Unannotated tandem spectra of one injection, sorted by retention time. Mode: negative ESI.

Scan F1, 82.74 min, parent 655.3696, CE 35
187.0654,65
249.2072,67
253.0837,23
405.2444,213
423.2181,999
609.0494,42
637.3290,40

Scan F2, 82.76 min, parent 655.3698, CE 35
187.0748,58
249.1971,73
261.2209,29
405.2034,252
423.2488,999
493.3162,20
609.1981,36
637.4442,36

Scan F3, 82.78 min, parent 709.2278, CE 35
216.2228,42
278.2398,159
445.4979,79
446.4102,61
447.4569,53
448.2639,66
452.2045,38
471.2467,999
477.4548,71
483.1213,43
510.7826,55
513.9144,37
515.0850,699
551.3276,53
621.2727,64
625.1596,38
662.8952,90
664.5301,140
672.9145,40
677.7704,39
680.5070,42
691.5464,159

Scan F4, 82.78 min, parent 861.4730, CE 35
260.1760,217
277.2104,34
303.3067,60
321.2973,999
329.2020,22
347.3813,26
365.0318,25
396.1143,24
539.5502,24
601.4521,35
656.5167,77
814.9834,28
815.6273,32
843.4937,820

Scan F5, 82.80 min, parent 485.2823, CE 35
280.1708,399
281.2332,148
372.3215,33
386.2319,44
387.4040,23
413.2831,57
414.3538,51
421.3920,309
422.4517,290
423.3709,33
427.2506,48
428.3287,256
429.2983,418
430.2878,216
455.3619,43
456.2973,36
467.4258,21
469.3172,720
470.3816,999
471.4188,325
472.4180,40

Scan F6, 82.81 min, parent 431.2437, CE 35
144.9777,999
145.9445,109
163.0067,32
285.2342,60
413.3073,20

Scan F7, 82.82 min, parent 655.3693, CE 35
187.0945,70
253.1194,36
261.1532,27
405.2869,262
423.2171,999
637.3803,30

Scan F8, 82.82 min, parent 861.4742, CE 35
260.2861,252
277.2283,55
303.1856,125
304.1740,21
321.2457,999
345.1126,34
423.3572,23
539.2443,38
540.4021,26
565.4190,32
583.3065,77
601.2866,32
655.3183,25
656.4106,108
715.4901,22
815.0463,96
815.7740,43
840.9244,22
843.5115,925

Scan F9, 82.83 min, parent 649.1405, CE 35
465.2710,25
516.1035,21
531.4566,22
572.5566,26
589.3273,30
603.4310,40
605.0656,999
606.0270,42
607.4555,27
610.4702,44
629.1313,45
631.1286,60
631.7678,29

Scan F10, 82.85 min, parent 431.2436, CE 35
145.0176,999
145.9856,62
162.9993,34
285.2171,60
413.2736,22

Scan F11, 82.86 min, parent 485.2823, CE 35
280.1087,376
281.2585,195
372.2141,25
386.2499,29
387.2941,37
413.3143,46
414.3711,39
421.4741,212
422.4436,326
423.4042,33
427.2268,30
428.2856,181
429.3123,322
430.2465,242
455.2234,41
456.3135,48
469.3109,420
470.3244,999
471.3348,373
472.4481,35

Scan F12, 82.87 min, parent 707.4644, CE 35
277.3177,536
279.2673,999
427.3953,23
445.2300,118
447.3130,123
643.4254,29
660.8543,26
671.4964,43
687.0528,22
689.0858,97
690.6857,24

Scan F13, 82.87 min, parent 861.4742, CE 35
260.3211,473
303.2375,91
304.2068,26
321.2432,985
365.2556,34
403.3516,44
415.1324,25
451.3156,24
483.7396,33
539.4322,70
583.2183,88
601.1602,57
655.6921,66
656.5651,122
772.6194,25
794.0938,25
802.7975,40
815.1193,305
815.7902,104
840.4914,24
843.4080,999
844.3702,25

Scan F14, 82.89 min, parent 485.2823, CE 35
280.1399,477
281.2594,186
373.2286,24
386.2527,35
413.2869,59
414.3587,54
421.3841,369
422.4152,382
423.4795,37
427.2869,56
428.3631,255
429.3346,423
430.2133,238
431.2990,21
455.2392,51
456.3565,39
467.3964,25
469.2854,821
470.3130,999
471.3367,381
472.3582,30

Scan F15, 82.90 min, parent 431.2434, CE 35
145.0617,999
145.9897,596
147.0325,97
163.0369,27
164.1289,38
285.2652,31
286.2798,95
287.2560,27
387.1065,21
414.2631,21
415.3752,31

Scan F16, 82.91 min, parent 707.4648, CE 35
277.3302,664
279.2549,999
445.3718,79
447.2948,157
451.9127,26
475.2379,29
639.0279,31
643.0244,27
661.0978,76
663.5644,27
689.3896,109

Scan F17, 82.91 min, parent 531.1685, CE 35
339.2111,24
341.2531,39
457.3169,23
485.1434,197
487.1884,999

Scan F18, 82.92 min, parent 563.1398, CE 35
269.0805,999
311.1841,34
431.2488,162
443.1078,34
517.0826,22
545.3200,31

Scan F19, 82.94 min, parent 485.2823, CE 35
280.1215,465
281.2177,51
386.1859,44
413.2740,63
414.1909,25
421.3458,430
427.4052,74
428.3321,294
429.2879,362
430.3961,78
455.2237,68
469.2944,999
470.2722,600
471.4166,98

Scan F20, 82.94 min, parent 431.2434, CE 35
144.9800,999
145.9585,593
147.0662,78
163.0397,28
163.9540,23
285.1252,36
286.2234,66
414.3638,21

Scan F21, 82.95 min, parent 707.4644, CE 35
269.7665,24
277.2479,461
279.2303,999
279.8658,21
427.4269,29
445.3209,65
447.3093,99
457.2993,22
475.4451,33
611.5617,21
640.9202,37
648.5836,72
661.2271,28
662.8721,30
689.5574,100

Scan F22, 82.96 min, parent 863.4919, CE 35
261.3211,36
321.2075,97
322.3716,39
323.2390,50
393.0887,41
429.2245,90
640.8710,38
649.1390,30
656.3478,34
687.3674,144
717.3757,71
733.7142,38
737.3554,48
799.7601,57
817.5732,105
819.4073,50
823.1376,95
824.8741,64
837.9258,68
842.9489,194
844.0223,34
845.2419,999

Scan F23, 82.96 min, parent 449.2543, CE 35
146.8200,28
222.9692,26
243.1340,23
280.8382,144
370.6622,28
387.3168,53
403.7271,25
405.4890,60
407.3630,32
415.6605,28
426.7022,36
429.1382,96
431.3878,999
433.3074,34

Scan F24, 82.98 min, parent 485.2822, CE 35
280.1626,408
281.3340,45
372.2377,27
386.2914,39
413.3203,67
414.3581,29
421.4384,434
422.4853,92
427.4368,71
428.3354,235
429.2645,332
430.2722,67
455.3468,74
467.3025,21
469.3188,999
470.3201,559
471.3649,79

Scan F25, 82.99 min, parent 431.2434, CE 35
145.0082,999
146.0092,609
147.0526,107
163.0553,45
164.1426,28
285.2753,32
286.2748,54
287.3051,20
387.2876,24
414.3425,30

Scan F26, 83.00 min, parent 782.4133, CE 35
235.1861,56
249.1734,336
253.1982,62
270.3167,35
431.0877,31
431.8899,33
452.3807,86
472.1702,54
498.2696,57
506.2698,61
516.3461,119
550.4663,69
591.0342,51
695.4033,106
720.3240,44
736.5413,40
738.4198,112
739.0988,35
745.8558,51
748.3804,999
762.6395,38
764.4274,37

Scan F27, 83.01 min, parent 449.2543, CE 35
200.9384,21
281.3093,417
352.8177,22
381.3955,31
389.2801,25
405.1962,57
414.2987,23
429.1975,25
431.3633,999

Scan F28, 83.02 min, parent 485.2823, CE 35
280.2146,466
281.2467,42
372.3376,31
386.3004,37
413.2917,67
421.3856,444
422.4041,118
427.2940,69
428.3423,264
429.2798,331
430.3045,56
455.3444,65
456.5077,20
467.4073,41
469.3111,999
470.3670,652
471.3281,87

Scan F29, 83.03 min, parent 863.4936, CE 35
260.3043,168
413.2617,135
429.3250,296
453.2948,135
473.9789,164
579.2493,128
594.9465,124
596.7462,238
610.2398,156
613.0982,310
677.1786,266
686.9017,194
701.2711,324
719.1521,231
731.3813,226
745.2460,287
757.6800,228
782.9390,201
795.2593,282
817.3938,999
842.8558,752
845.0450,429

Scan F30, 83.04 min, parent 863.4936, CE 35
304.3047,200
490.1233,255
530.2938,131
531.0372,530
536.8606,272
551.0207,405
593.6937,374
609.5501,319
619.5492,296
636.1724,395
663.3931,252
707.6827,220
768.2615,148
773.7949,842
803.9995,460
818.0674,475
828.2424,161
829.3439,131
837.2394,885
843.7975,999
846.0801,650

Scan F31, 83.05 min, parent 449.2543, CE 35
281.3042,130
405.0016,25
413.3016,30
431.3456,999

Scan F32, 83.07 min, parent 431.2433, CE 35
144.9323,999
162.9842,39
285.2217,70

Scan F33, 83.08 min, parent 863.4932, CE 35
375.2056,251
433.2524,577
493.3062,410
504.4611,235
511.5286,268
537.4110,268
538.9811,305
552.4643,571
580.2991,267
641.8351,999
736.7573,367
763.4450,358
768.2836,202
801.6539,345
803.8629,322
818.1251,214
828.3492,252
830.6266,194
843.8532,285
844.8881,624
845.9689,819
846.7258,547

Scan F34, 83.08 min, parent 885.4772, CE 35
307.2050,21
453.2554,999

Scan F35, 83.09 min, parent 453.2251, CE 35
144.9536,475
163.0384,129
255.2765,100
287.2842,54
289.2631,243
305.3360,46
307.2224,480
315.2955,25
333.3737,100
365.3062,36
389.2872,82
391.4131,29
407.2765,130
409.3773,999
435.3062,48
437.4883,40

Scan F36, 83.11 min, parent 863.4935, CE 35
262.1604,299
271.0006,863
485.4448,999
564.2552,619
688.4778,213
705.7285,269
721.6729,627
733.9657,519
744.7197,250
769.4304,300
792.4654,332
802.0014,217
803.8498,185
818.2178,882
820.3776,666
821.3900,312
827.8973,861
828.5478,357
833.3488,578
836.3978,895
843.8665,250
846.4728,250

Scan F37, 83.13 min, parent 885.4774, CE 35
453.3052,999

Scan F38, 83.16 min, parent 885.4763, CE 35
307.3746,21
368.9995,20
409.4214,38
453.2975,999

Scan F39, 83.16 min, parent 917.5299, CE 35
337.2873,39
339.2523,531
340.2923,53
484.2359,105
485.2391,866
624.1168,41
625.4244,32
753.4764,32
770.6292,428
771.4344,999
772.3486,60
899.4297,26

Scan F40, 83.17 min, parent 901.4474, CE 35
321.2106,36
323.3666,65
469.1914,999
755.2744,50

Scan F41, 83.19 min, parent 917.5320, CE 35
295.2094,23
337.1841,29
338.2025,83
339.2628,639
484.5851,226
485.2628,752
486.0869,23
600.5499,21
624.2704,42
625.1968,35
645.3557,24
770.8304,646
771.5241,999
772.6158,43

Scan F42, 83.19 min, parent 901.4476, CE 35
323.2606,62
469.3422,999
755.6520,27

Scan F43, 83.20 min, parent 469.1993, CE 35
145.0638,166
163.0052,143
201.0904,21
263.7484,37
267.1982,22
293.2358,26
305.2708,120
321.1680,37
323.1695,199
349.2355,54
379.4132,22
381.1707,35
405.3797,72
407.4855,28
409.4669,21
413.2879,21
425.2392,999
431.4235,24
450.3252,81
451.3814,140
453.1924,50
454.2457,72

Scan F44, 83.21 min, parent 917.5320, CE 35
339.1578,387
340.2728,147
482.3120,33
484.5549,114
485.2031,446
486.2720,402
624.3741,33
625.3764,21
771.0990,267
772.3652,999
790.7330,27
875.7247,20
898.1092,23
900.4926,34

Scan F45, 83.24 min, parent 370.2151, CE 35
149.0979,146
166.9799,63
178.2128,58
202.2274,134
205.2081,41
213.2212,60
216.1609,77
227.0830,151
228.2272,487
229.2137,124
256.1576,64
257.1719,76
280.3478,48
285.3056,180
301.2747,56
313.2703,76
325.3758,109
334.1746,62
342.3490,429
351.3502,785
352.3447,999
355.2119,111

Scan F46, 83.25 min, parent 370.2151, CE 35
135.9039,39
141.0933,39
149.0789,55
150.0583,27
189.0806,29
203.2060,100
207.0164,28
215.1577,34
217.2033,47
220.2322,28
228.1888,25
229.2225,159
259.0824,51
260.2303,35
286.2042,30
287.2162,42
327.1770,81
338.3520,26
343.2950,102
351.3069,26
353.2457,999
355.2230,50

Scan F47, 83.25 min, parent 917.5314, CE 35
336.0867,37
336.9949,31
338.3389,38
339.3143,468
461.2574,21
484.3652,145
485.2161,624
624.6677,33
625.4814,31
753.2553,20
754.3714,58
770.8366,507
771.5303,999
772.6450,26

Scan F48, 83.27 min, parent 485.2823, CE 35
280.1518,433
281.1400,198
386.2769,33
387.2815,27
413.3476,50
414.3074,46
421.3521,308
422.4150,343
423.4622,33
427.2587,36
428.2850,223
429.3033,362
430.3679,217
431.4573,24
455.2897,55
456.4101,41
469.2913,665
470.3095,999
471.3463,393

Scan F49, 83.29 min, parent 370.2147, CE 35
136.9994,26
148.9341,47
189.7895,29
202.1039,84
203.1344,27
219.1540,42
220.2094,104
227.1975,65
228.2795,247
229.0680,61
255.2646,54
257.2768,46
285.1185,36
287.2177,90
297.1311,39
306.1487,37
315.1512,71
326.3601,51
342.2386,231
351.2399,466
352.3459,999
353.2625,58

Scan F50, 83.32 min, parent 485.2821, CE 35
280.2227,482
281.2070,160
372.2628,25
386.3282,24
387.1777,26
413.3123,28
414.3357,49
422.4324,285
423.4115,27
427.3604,55
428.4503,261
429.3295,352
430.2631,208
455.3342,38
456.4577,55
469.2733,603
470.3523,999
471.3339,391
472.3266,23

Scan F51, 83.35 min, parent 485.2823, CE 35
280.1590,586
281.2238,125
372.2791,27
386.3036,48
413.3619,75
414.2963,50
421.4076,486
422.4375,238
423.5101,22
427.2587,57
428.3063,273
429.2722,417
430.2591,183
455.2874,74
456.3599,36
467.3266,37
469.3055,999
470.2915,992
471.3477,250

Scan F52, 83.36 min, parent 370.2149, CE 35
149.0928,125
202.0598,153
203.2009,80
206.0397,47
219.0895,137
220.2639,44
226.1708,33
228.0735,381
229.1316,104
254.2586,47
255.0956,54
256.2020,31
257.2469,50
285.2025,59
287.3583,34
295.2270,70
326.2027,72
342.3549,175
351.3204,389
352.2985,999
353.3514,36
355.2652,168

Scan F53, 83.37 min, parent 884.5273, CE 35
367.3052,999
488.7230,344
492.2941,414
544.4535,809
692.9520,297
766.0370,250
774.0146,827
778.3564,560
780.7598,751
783.5776,218
800.8803,151
809.1414,480
812.3719,488
819.6450,279
839.6168,690
840.5744,224
845.4202,191
864.9277,550
866.4409,357
867.6274,205
879.5429,871

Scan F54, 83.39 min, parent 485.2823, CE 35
280.1838,463
281.2694,50
372.2729,34
386.2656,37
413.2948,65
414.2517,21
421.3658,480
422.4187,129
427.3529,54
428.2994,264
429.2849,396
430.3797,55
455.3782,71
467.2869,26
469.3395,999
470.3328,628
471.3245,71

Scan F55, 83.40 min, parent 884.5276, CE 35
335.2109,105
402.4363,105
452.4958,403
560.6173,320
572.2111,320
577.5741,303
588.3050,199
604.1163,269
605.4306,219
678.0605,999
723.1368,193
781.9831,479
782.7910,117
786.5268,352
798.3738,193
826.5322,219
838.2747,738
840.4118,177
861.8386,875

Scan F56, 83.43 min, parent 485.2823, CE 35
280.1281,473
281.1319,46
372.2643,22
386.2869,28
413.3230,91
414.3763,22
421.4241,464
422.4005,108
427.4077,67
428.4565,303
429.3020,290
430.2682,70
455.2843,67
467.3884,35
469.3162,999
470.3160,600
471.2843,102

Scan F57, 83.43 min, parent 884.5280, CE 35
524.4363,622
605.0972,999
606.3508,323
694.7095,813
700.7444,664
714.3679,650
718.6635,669
754.6755,417
755.9045,393
759.7205,605
761.3355,887
787.6418,574
804.3818,439
819.5137,354
838.0256,385
839.4443,605
840.4224,386
841.0621,982
863.6406,731
866.4713,886

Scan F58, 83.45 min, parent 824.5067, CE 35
393.4240,172
494.1413,296
592.7169,308
640.3983,167
651.1291,188
684.5108,337
708.2062,329
710.4978,175
728.5832,605
738.3047,195
744.1411,147
748.4619,748
760.9564,253
764.4371,765
777.9495,512
780.6191,973
786.6120,827
788.5797,999
792.9886,416
803.9651,191
805.1824,608
806.3035,475

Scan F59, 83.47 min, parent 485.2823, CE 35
280.1485,465
281.2124,65
372.3183,32
386.3510,35
413.3786,76
421.3944,469
422.3725,130
427.2971,63
428.3206,231
429.2943,348
430.3128,68
455.3039,65
467.3069,34
469.3317,999
470.3412,595
471.2950,93

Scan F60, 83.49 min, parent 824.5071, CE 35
331.3533,312
440.3718,445
454.1479,287
494.1123,296
543.9435,169
553.3260,297
555.3581,512
569.2486,359
590.6916,177
610.2270,300
656.4232,158
698.6367,158
719.8663,206
738.3881,315
746.1428,166
764.3546,341
778.5787,691
780.4573,999
786.9245,430
788.6995,705
792.5115,210
804.9710,349

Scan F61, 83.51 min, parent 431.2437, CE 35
144.9435,999
163.0135,68
285.3147,67
387.4745,23
413.4484,25

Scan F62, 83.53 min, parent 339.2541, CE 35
161.0480,59
169.9550,89
177.0547,52
183.0635,999
183.9706,87
197.1068,67
198.0118,34
225.1772,41
239.1302,40
279.2509,154
295.2643,65
297.2555,967
321.2082,161
323.2619,24

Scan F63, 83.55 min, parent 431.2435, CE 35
145.0412,999
163.0888,58
269.0736,37
285.3116,82

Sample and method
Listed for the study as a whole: Petroselinum crispum, blank sample
Instrument: LTQ-FT (Thermo Fisher Scientific)
This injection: organism: Petroselinum crispum; tissue: shoot; treatment: greenhouse grown; cultivar: Paramount
Data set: LC-MS analysis of parsley
Repository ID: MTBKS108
